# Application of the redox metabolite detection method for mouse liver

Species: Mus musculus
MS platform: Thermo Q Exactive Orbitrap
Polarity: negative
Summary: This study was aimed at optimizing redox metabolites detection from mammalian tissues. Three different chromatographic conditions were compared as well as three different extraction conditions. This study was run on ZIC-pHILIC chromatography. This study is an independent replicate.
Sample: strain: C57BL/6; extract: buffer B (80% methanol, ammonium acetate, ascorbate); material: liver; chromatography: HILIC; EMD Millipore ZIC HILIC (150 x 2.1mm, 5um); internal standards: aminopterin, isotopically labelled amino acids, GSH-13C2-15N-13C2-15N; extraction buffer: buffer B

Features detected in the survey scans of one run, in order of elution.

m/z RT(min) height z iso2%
376.968 5.29 2.7e4 - -
236.096 5.29 2.6e4 - -
234.150 5.29 2.4e4 - -
524.193 5.29 2.3e4 - -
270.976 5.32 6.3e4 - -
258.921 5.32 5.8e4 - -
172.987 5.32 3.9e4 - -
294.904 5.32 3.4e4 - -
126.020 5.32 2.9e4 - -
306.077 5.32 2.4e4 - -
299.044 5.32 2.2e4 - -
89.047 5.34 8.5e4 - -
343.069 5.34 7.1e4 - -
222.016 5.34 6.3e4 - -
259.955 5.34 2.2e4 - -
327.191 5.34 2.2e4 - -
818.560 5.37 4.8e4 - -
163.113 5.37 3.2e4 - -
123.056 5.37 3.1e4 - -
212.980 5.37 3.0e4 - -
149.010 5.37 2.8e4 - -
96.970 5.37 2.7e4 - -
131.071 5.37 2.5e4 - -
400.869 5.37 2.2e4 - -
204.913 5.39 1.1e5 - -
138.942 5.39 4.5e4 - -
203.104 5.39 3.5e4 - -
156.943 5.39 2.9e4 - -
311.296 5.39 2.6e4 - -
222.915 5.39 2.5e4 - -
235.082 5.39 2.4e4 - -
307.264 5.39 2.3e4 - -
686.146 5.42 9.5e4 - -
194.940 5.42 3.4e4 - -
169.992 5.42 3.2e4 - -
116.935 5.42 3.0e4 - -
226.083 5.42 2.6e4 - -
146.966 5.44 1.6e5 - -
122.968 5.44 1.1e5 - -
232.925 5.44 4.7e4 - -
320.896 5.44 3.9e4 - -
820.574 5.44 3.2e4 - -
93.019 5.44 3.2e4 - -
228.932 5.47 1.3e5 - -
140.978 5.47 9.3e4 - -
244.906 5.47 6.6e4 - -
459.600 5.47 3.2e4 - -
125.097 5.47 2.5e4 - -
298.943 5.47 2.4e4 - -
221.155 5.47 2.2e4 - -
97.030 5.47 2.2e4 - -
130.093 5.52 4.3e4 - -
132.868 5.52 2.6e4 - -
151.077 5.52 2.4e4 - -
162.960 5.54 7.2e4 - -
89.022 5.54 6.3e4 - -
215.065 5.54 4.0e4 - -
142.087 5.54 2.2e4 - -
188.939 5.57 1.2e5 - -
152.002 5.57 1.0e5 - -
283.164 5.57 4.5e4 - -
207.139 5.57 3.9e4 - -
103.015 5.57 3.8e4 - -
122.072 5.57 3.2e4 - -
253.093 5.57 3.2e4 - -
155.071 5.57 3.2e4 - -
131.084 5.57 2.6e4 - -
265.164 5.57 2.4e4 - -
100.040 5.57 2.3e4 - -
130.092 5.59 3.9e4 - -
125.024 5.59 2.9e4 - -
233.030 5.59 2.3e4 - -
137.105 5.62 1.6e5 - -
129.019 5.62 1.2e5 - -
206.950 5.62 7.5e4 - -
184.968 5.62 3.3e4 - -
156.943 5.62 3.2e4 - -
276.932 5.62 3.0e4 - -
177.041 5.62 2.8e4 - -
154.062 5.62 2.5e4 - -
218.055 5.62 2.4e4 - -
116.035 5.64 1.0e5 - -
114.936 5.64 5.1e4 - -
236.105 5.64 2.8e4 - -
207.012 5.64 2.8e4 - -
139.077 5.64 2.6e4 - -
137.987 5.64 2.6e4 - -
159.103 5.64 2.5e4 - -
236.096 5.64 2.3e4 - -
304.053 5.64 2.3e4 - -
142.998 5.64 2.2e4 - -
205.065 5.67 6.9e4 - -
244.985 5.67 3.2e4 - -
154.015 5.67 2.9e4 - -
221.155 5.67 2.8e4 - -
300.036 5.67 2.7e4 - -
74.025 5.67 2.3e4 - -
221.182 5.69 2.4e4 - -
141.056 5.69 2.3e4 - -
211.134 5.69 2.2e4 - -
